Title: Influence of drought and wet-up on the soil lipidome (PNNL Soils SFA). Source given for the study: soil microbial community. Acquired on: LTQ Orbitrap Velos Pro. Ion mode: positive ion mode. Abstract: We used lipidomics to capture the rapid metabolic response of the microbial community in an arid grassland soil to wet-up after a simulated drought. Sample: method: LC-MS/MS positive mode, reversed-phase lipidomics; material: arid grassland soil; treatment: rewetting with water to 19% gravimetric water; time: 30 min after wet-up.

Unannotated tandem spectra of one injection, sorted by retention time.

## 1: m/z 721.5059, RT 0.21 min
507.2802 (21) 519.7101 (25) 581.4055 (39) 639.2620 (15) 653.3663 (75) 661.3776 (31) 665.4224 (32) 677.0032 (47) 677.8987 (30) 679.0199 (33) 693.4887 (17) 703.4321 (100) 704.3982 (26) 705.5703 (55)

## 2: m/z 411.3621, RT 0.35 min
121.0313 (11) 191.0558 (7) 257.1161 (5) 271.2549 (6) 275.2679 (21) 285.2867 (7) 289.2259 (9) 299.2791 (7) 313.2655 (11) 327.2433 (11) 341.2745 (6) 355.2268 (7) 393.2983 (100) 394.3150 (14)

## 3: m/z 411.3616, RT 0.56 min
121.0721 (8) 163.1605 (6) 191.1521 (6) 231.2272 (5) 269.2199 (6) 271.2097 (9) 275.2920 (21) 299.3142 (6) 313.3213 (10) 327.2920 (10) 351.1848 (6) 383.4132 (6) 393.3116 (100) 394.3315 (15)

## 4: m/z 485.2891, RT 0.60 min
132.9977 (100) 147.0856 (12) 169.0928 (19) 303.1118 (7) 315.1536 (7) 333.1443 (22) 335.1107 (14) 351.1694 (40) 359.3095 (13) 425.2271 (7) 449.5027 (6) 458.8937 (9) 467.2469 (58) 468.2549 (15)

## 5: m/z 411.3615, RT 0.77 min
121.0455 (7) 135.0287 (6) 163.1467 (8) 269.1962 (7) 271.2145 (9) 275.2039 (14) 287.2170 (8) 299.3148 (6) 313.2153 (9) 327.1548 (12) 341.2035 (6) 351.3109 (6) 393.2780 (100) 394.2910 (11)

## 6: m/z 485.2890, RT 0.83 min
133.0112 (100) 147.0437 (16) 169.0617 (21) 333.1325 (17) 335.2086 (15) 351.1670 (65) 359.2609 (7) 403.1004 (10) 425.0475 (13) 426.5056 (7) 441.0956 (8) 458.9046 (9) 467.2598 (67) 468.3300 (11)

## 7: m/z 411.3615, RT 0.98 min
121.0424 (6) 163.1489 (9) 271.0944 (8) 275.1983 (24) 287.1243 (7) 299.2954 (7) 309.2651 (9) 313.3200 (7) 327.2074 (9) 341.1935 (7) 351.2003 (8) 375.2480 (7) 393.3099 (100) 394.2264 (12)

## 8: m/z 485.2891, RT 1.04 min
133.0208 (100) 147.0335 (15) 169.0138 (18) 279.0220 (7) 333.1210 (25) 335.2529 (13) 351.1090 (46) 359.1304 (11) 403.1714 (12) 425.1078 (10) 440.9576 (14) 458.8559 (12) 467.3265 (50) 468.3129 (9)

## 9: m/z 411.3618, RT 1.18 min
121.1035 (9) 163.1448 (6) 229.1463 (6) 271.2671 (9) 275.3256 (16) 299.3083 (7) 313.3280 (9) 327.3343 (12) 341.3299 (7) 351.2646 (6) 353.2982 (6) 369.2737 (6) 393.3258 (100) 394.2829 (14)

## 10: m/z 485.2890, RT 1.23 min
133.0142 (100) 146.9978 (11) 169.0640 (14) 279.1920 (8) 333.1436 (15) 335.2349 (10) 351.2102 (50) 359.2164 (15) 403.0515 (17) 427.5105 (10) 440.7819 (15) 458.8865 (13) 467.2352 (62) 468.3276 (14)

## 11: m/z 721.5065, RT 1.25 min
581.3391 (41) 637.4680 (15) 638.8000 (11) 653.4581 (74) 661.3640 (22) 664.3403 (14) 665.3186 (23) 676.8717 (40) 678.1638 (25) 686.5818 (15) 702.9095 (19) 703.5335 (82) 704.4807 (32) 705.5713 (100)

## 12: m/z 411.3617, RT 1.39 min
121.0751 (6) 149.1611 (5) 163.0907 (6) 177.0770 (5) 191.1034 (5) 271.2212 (9) 275.2800 (16) 299.2361 (5) 309.2341 (6) 313.1855 (10) 327.3220 (10) 365.3425 (7) 393.2570 (100) 394.2143 (14)

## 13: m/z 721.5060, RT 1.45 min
581.3822 (41) 619.4833 (38) 637.3190 (13) 653.3743 (81) 661.3542 (26) 663.5000 (19) 665.4402 (25) 677.0718 (48) 678.1725 (32) 685.7708 (18) 694.7202 (14) 703.3299 (90) 704.4207 (38) 705.5723 (100)

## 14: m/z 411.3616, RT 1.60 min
121.0048 (7) 175.1383 (5) 271.1058 (9) 275.2672 (17) 289.1552 (6) 309.1989 (7) 313.1881 (7) 327.1635 (14) 351.2976 (6) 369.1684 (6) 375.3144 (7) 383.3589 (6) 393.2738 (100) 394.2028 (16)

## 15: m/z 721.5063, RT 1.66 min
581.3546 (43) 619.4370 (17) 637.3262 (34) 652.6415 (16) 653.4797 (85) 661.4129 (23) 663.4673 (22) 665.3545 (17) 676.9576 (48) 677.8736 (18) 694.8918 (23) 703.3193 (100) 704.2366 (65) 705.5407 (84)

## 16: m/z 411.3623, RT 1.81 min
121.0723 (8) 191.1206 (7) 275.2018 (15) 287.1375 (12) 289.3198 (8) 299.1893 (8) 309.0953 (6) 313.2690 (7) 327.2171 (11) 341.1990 (8) 351.2040 (8) 365.3061 (6) 393.2558 (100) 394.2483 (12)

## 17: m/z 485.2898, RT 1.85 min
133.0595 (100) 146.9810 (10) 169.0251 (17) 279.1292 (8) 303.2073 (7) 333.1288 (31) 335.2131 (15) 351.1376 (45) 359.1952 (12) 403.0690 (8) 440.9877 (9) 458.8385 (9) 467.2150 (53) 468.2966 (15)

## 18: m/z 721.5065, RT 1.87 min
581.3594 (36) 585.3498 (22) 619.3868 (34) 637.3524 (21) 640.7013 (24) 652.7133 (35) 653.3499 (79) 661.4131 (22) 665.4855 (25) 677.0813 (36) 677.8816 (27) 703.4695 (100) 704.3301 (35) 705.5250 (99)

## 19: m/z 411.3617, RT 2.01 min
163.1433 (8) 191.1329 (7) 271.0779 (7) 275.2055 (17) 285.2593 (7) 295.2865 (7) 313.1566 (7) 327.2655 (10) 341.2369 (7) 351.2152 (8) 375.3648 (8) 383.3287 (9) 393.3011 (100) 394.2566 (15)

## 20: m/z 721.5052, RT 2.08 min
581.3048 (29) 610.5626 (15) 653.3687 (53) 659.2110 (19) 661.0316 (22) 663.4940 (21) 665.4031 (17) 677.4877 (21) 693.3459 (14) 703.4756 (100) 704.4865 (34) 705.5107 (84) 710.9380 (22) 711.9835 (28)

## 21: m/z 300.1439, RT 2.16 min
207.1943 (8) 240.2175 (22) 241.0279 (16) 242.0229 (8) 243.2784 (6) 244.2278 (9) 247.1981 (6) 255.2049 (12) 258.1716 (8) 264.2097 (7) 265.3262 (21) 272.2425 (9) 282.1824 (100) 283.1507 (57)

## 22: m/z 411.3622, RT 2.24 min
121.0289 (5) 275.2288 (8) 285.2514 (4) 299.1773 (5) 313.2271 (8) 327.2680 (8) 353.2159 (4) 355.2315 (5) 365.2597 (4) 367.1776 (5) 375.1706 (8) 383.3340 (8) 393.2465 (100) 394.2319 (15)

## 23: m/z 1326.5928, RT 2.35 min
345.0829 (55) 431.1279 (61) 499.0216 (39) 517.1131 (80) 585.0951 (38) 603.1514 (100) 671.3031 (35) 689.2178 (86) 775.3981 (75) 861.2082 (52) 947.4774 (47) 1033.4320 (36) 1205.5188 (50) 1291.6230 (47)

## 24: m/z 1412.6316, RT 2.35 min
345.2084 (33) 431.1552 (75) 517.2908 (79) 585.3007 (46) 603.3384 (71) 689.3414 (100) 757.2928 (47) 775.4615 (67) 861.3702 (55) 947.5886 (47) 1033.5068 (38) 1119.4879 (36) 1291.4678 (45) 1377.7372 (44)

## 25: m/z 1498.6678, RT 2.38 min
327.0446 (47) 345.1026 (43) 431.2782 (74) 517.0760 (100) 603.3929 (77) 671.4003 (57) 689.3073 (92) 757.2439 (47) 775.4442 (61) 861.5619 (53) 947.5457 (57) 1033.4664 (59) 1119.5863 (40) 1205.4585 (47)

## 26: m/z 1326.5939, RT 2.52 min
345.1274 (70) 412.9538 (40) 431.1912 (70) 517.1931 (88) 585.1724 (65) 603.2238 (100) 689.3350 (76) 775.3624 (81) 861.5159 (51) 947.4827 (66) 1033.4904 (73) 1205.5620 (60) 1223.5741 (47) 1291.8118 (64)

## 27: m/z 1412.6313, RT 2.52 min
155.0698 (100) 241.1064 (12) 259.1148 (6) 295.8014 (4) 383.3841 (3) 399.0176 (4) 449.0269 (3) 683.0388 (4) 723.0717 (4) 1068.3912 (5) 1076.0538 (4) 1127.7382 (4) 1214.8364 (5) 1383.7487 (4)

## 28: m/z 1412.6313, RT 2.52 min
327.0342 (59) 345.1458 (94) 431.2039 (85) 499.1866 (66) 517.2158 (90) 585.1776 (100) 603.3088 (96) 671.4110 (53) 689.3275 (89) 775.2487 (89) 861.5444 (65) 947.5581 (96) 1393.9548 (60) 1394.8312 (100)

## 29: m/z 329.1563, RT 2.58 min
123.0397 (6) 136.9734 (19) 181.0089 (13) 182.9642 (22) 195.0557 (3) 197.0250 (19) 237.0970 (4) 239.0186 (7) 246.9100 (100) 255.0366 (51) 311.1341 (9)

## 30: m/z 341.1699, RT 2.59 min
137.0193 (13) 193.0522 (31) 209.0566 (42) 216.9906 (19) 253.0695 (16) 255.0874 (16) 259.1382 (14) 267.1102 (29) 271.0684 (15) 273.0874 (33) 285.0565 (76) 309.1477 (22) 313.1556 (31) 323.1351 (100)

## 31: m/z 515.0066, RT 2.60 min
104.9919 (29) 186.9950 (100) 268.9978 (51)

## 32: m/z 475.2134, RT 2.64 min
253.2041 (10) 255.0844 (9) 269.0959 (11) 327.1775 (10) 345.1864 (13) 387.2623 (41) 389.1150 (39) 393.1765 (36) 401.1955 (21) 415.1756 (16) 439.3630 (12) 443.1817 (51) 457.2502 (100) 458.3231 (20)

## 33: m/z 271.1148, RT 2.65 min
104.9919 (5) 106.9961 (2) 123.0413 (9) 125.0207 (5) 132.9872 (3) 137.0570 (9) 139.0727 (3) 181.0832 (4) 183.0626 (2) 197.0781 (46) 239.1256 (2) 271.1141 (100)

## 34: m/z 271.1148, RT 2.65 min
83.1041 (4) 123.0948 (10) 125.0021 (8) 136.9663 (24) 138.9753 (3) 181.0460 (8) 183.1216 (7) 188.9263 (6) 197.0058 (100) 225.1422 (5) 239.1017 (7) 253.0742 (21)

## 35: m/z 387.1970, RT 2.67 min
123.0413 (11) 137.0571 (4) 138.0647 (6) 181.0832 (19) 183.0624 (29) 195.0284 (4) 195.0988 (20) 197.0782 (9) 255.1198 (64) 313.1611 (5) 318.1069 (6) 351.1559 (4) 369.1662 (31) 387.2021 (100)

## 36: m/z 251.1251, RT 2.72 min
123.0110 (6) 125.0371 (4) 163.0447 (4) 175.0604 (4) 177.0131 (4) 189.1376 (3) 190.9449 (10) 193.0228 (100) 194.9514 (47) 205.1012 (14) 208.9656 (21) 215.0881 (12) 223.0808 (6) 233.0504 (81)

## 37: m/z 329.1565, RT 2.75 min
122.9797 (8) 137.0363 (37) 138.0133 (6) 165.0343 (6) 181.0621 (19) 183.0221 (40) 197.0303 (30) 237.0891 (6) 239.0905 (10) 246.9714 (51) 255.0776 (100) 259.1194 (5) 297.1885 (5) 311.1302 (21)

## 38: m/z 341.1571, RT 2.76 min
123.0413 (12) 137.0573 (10) 151.0747 (4) 181.0832 (14) 183.0624 (24) 193.0832 (25) 197.0780 (11) 209.0781 (43) 209.1145 (5) 211.0937 (4) 249.1093 (5) 253.1044 (4) 267.1198 (13) 341.1560 (100)

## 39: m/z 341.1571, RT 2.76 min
123.0940 (19) 137.0173 (29) 181.1007 (30) 183.0457 (31) 193.0270 (79) 197.0463 (21) 209.0417 (100) 223.1684 (25) 249.1594 (22) 253.1043 (37) 267.0966 (79) 281.1975 (22) 309.1318 (45) 323.1753 (94)

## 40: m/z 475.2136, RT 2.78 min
195.0890 (11) 255.0575 (13) 271.1205 (11) 327.2071 (12) 387.1841 (45) 393.0847 (16) 401.2457 (21) 415.1694 (47) 433.2101 (14) 439.2933 (13) 443.1893 (66) 456.2812 (13) 457.2419 (100) 458.2292 (15)

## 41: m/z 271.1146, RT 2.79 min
122.9738 (10) 124.9997 (10) 136.9615 (29) 139.0091 (7) 181.0515 (9) 183.0721 (7) 196.9775 (100) 211.0558 (9) 212.0411 (4) 213.0922 (5) 225.0676 (5) 239.0076 (10) 243.0144 (5) 253.1581 (34)

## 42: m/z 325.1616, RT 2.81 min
181.0930 (21) 183.0670 (20) 193.0266 (81) 207.0385 (22) 209.0386 (11) 237.0426 (36) 247.1649 (10) 251.1199 (31) 265.0332 (48) 267.1267 (21) 290.2155 (12) 293.1154 (16) 307.0594 (100) 308.1985 (18)

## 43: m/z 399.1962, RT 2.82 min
123.0414 (10) 181.0832 (10) 183.0624 (8) 193.0832 (30) 195.0989 (11) 207.0989 (13) 209.0782 (6) 251.1249 (14) 255.1199 (26) 256.9640 (100) 267.1198 (26) 274.9746 (7) 325.1610 (8) 381.1670 (13)

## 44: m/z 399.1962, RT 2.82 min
193.0361 (31) 195.0490 (15) 207.0503 (12) 251.1096 (36) 255.0788 (49) 256.9529 (16) 267.1040 (44) 311.1335 (28) 325.1345 (33) 339.1479 (21) 355.1936 (26) 363.1161 (8) 367.1722 (14) 381.1997 (100)

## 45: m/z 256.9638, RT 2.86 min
167.0990 (8) 180.7973 (15) 195.0857 (8) 196.1236 (9) 197.0015 (20) 199.0226 (8) 211.0499 (12) 215.1122 (17) 221.0692 (9) 225.1245 (17) 238.0706 (10) 239.0200 (100) 239.9919 (22) 256.9642 (9)

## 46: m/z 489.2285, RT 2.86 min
255.0469 (12) 283.0811 (9) 297.0765 (10) 329.2109 (10) 357.1628 (13) 401.1865 (20) 415.1731 (20) 429.1385 (27) 453.2858 (19) 455.2339 (11) 457.2213 (51) 470.3221 (11) 471.2296 (100) 472.1748 (12)

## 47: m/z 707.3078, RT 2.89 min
565.2543 (7) 639.4405 (11) 647.1954 (49) 649.3694 (7) 662.6469 (7) 663.4241 (11) 671.4203 (16) 674.5157 (6) 675.3671 (88) 676.3590 (44) 688.4054 (25) 689.3710 (100) 690.3542 (17) 698.0696 (6)

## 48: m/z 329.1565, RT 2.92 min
123.0237 (9) 137.0169 (33) 181.0394 (20) 182.9859 (42) 196.9761 (22) 238.9800 (13) 255.0418 (100) 259.0468 (14) 269.0723 (12) 283.0548 (10) 287.0456 (13) 301.0672 (10) 311.1020 (66) 312.1887 (10)

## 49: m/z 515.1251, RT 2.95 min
309.2236 (8) 367.2137 (6) 383.2421 (7) 385.2335 (7) 391.0206 (37) 427.2281 (7) 441.3600 (8) 445.0681 (67) 446.1807 (6) 447.1178 (22) 455.2327 (22) 479.2925 (21) 496.3117 (23) 497.2807 (100)

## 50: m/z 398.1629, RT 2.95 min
233.0115 (4) 245.0843 (11) 256.9639 (100) 263.0946 (7) 271.0634 (6) 274.9745 (7) 289.0739 (38) 307.0842 (24) 325.0951 (6) 329.1419 (6) 357.1361 (69) 366.2123 (4) 375.1469 (47) 393.1573 (12)

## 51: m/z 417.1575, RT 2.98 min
293.0680 (5) 329.2081 (6) 331.0597 (15) 349.1030 (38) 355.1992 (7) 357.1234 (47) 358.1782 (5) 361.1045 (15) 373.1341 (15) 375.1721 (10) 381.2451 (19) 398.1874 (11) 399.1978 (100) 400.1497 (4)

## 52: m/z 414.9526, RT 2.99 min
256.8913 (5) 327.1717 (4) 339.1945 (6) 341.2504 (4) 345.1909 (8) 347.1550 (11) 355.1701 (8) 357.1846 (6) 369.2592 (4) 373.2418 (4) 379.2219 (9) 396.2176 (14) 397.2147 (100) 398.1765 (4)

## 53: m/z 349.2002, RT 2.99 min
161.0593 (10) 219.1376 (9) 225.0752 (13) 261.1482 (13) 263.1270 (12) 275.1272 (16) 281.1374 (17) 289.1290 (7) 291.1575 (6) 293.1380 (10) 303.1946 (7) 313.1794 (17) 331.1892 (54) 349.1965 (100)

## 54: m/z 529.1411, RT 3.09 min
331.1862 (5) 333.1864 (5) 349.1130 (9) 351.1317 (5) 405.0544 (18) 459.0644 (34) 460.2129 (5) 461.1120 (11) 469.2404 (14) 475.3093 (6) 493.2559 (35) 510.3397 (14) 511.2853 (100) 512.2965 (7)

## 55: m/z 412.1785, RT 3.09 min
245.0848 (15) 263.0959 (7) 274.1071 (14) 303.0898 (63) 321.1006 (43) 339.1115 (11) 343.1625 (9) 344.1934 (11) 353.1418 (7) 371.1523 (100) 389.1633 (69) 393.2419 (10) 394.2452 (9) 407.1736 (17)

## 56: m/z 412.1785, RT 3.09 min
344.2030 (3) 371.1168 (100) 389.0815 (28) 393.1596 (9) 394.1943 (16) 395.1873 (7)

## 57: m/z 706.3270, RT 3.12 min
155.0701 (4) 173.0804 (100) 197.1506 (4) 312.1548 (5)

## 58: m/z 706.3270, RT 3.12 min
172.9951 (100) 258.9377 (41) 344.9835 (48) 431.0656 (24) 517.0671 (10) 603.4283 (5) 638.3313 (6) 646.2912 (9) 662.4158 (5) 670.5336 (8) 671.4874 (7) 687.3588 (18) 688.4035 (64) 689.3671 (32)

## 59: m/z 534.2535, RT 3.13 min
110.0710 (9) 171.1480 (3) 173.0805 (100) 209.1402 (8) 237.1344 (13) 304.2475 (6) 336.2025 (10) 407.2723 (6) 409.0051 (3) 410.0141 (8) 435.2720 (22) 464.0585 (4) 506.3435 (11) 534.2585 (8)

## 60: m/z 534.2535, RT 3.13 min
172.9979 (100) 258.9503 (38) 345.0256 (40) 431.1972 (15) 435.2864 (6) 474.3268 (9) 481.2915 (5) 489.3157 (4) 498.3607 (12) 499.3204 (19) 506.4107 (8) 515.3732 (12) 516.3547 (67) 517.2816 (74)
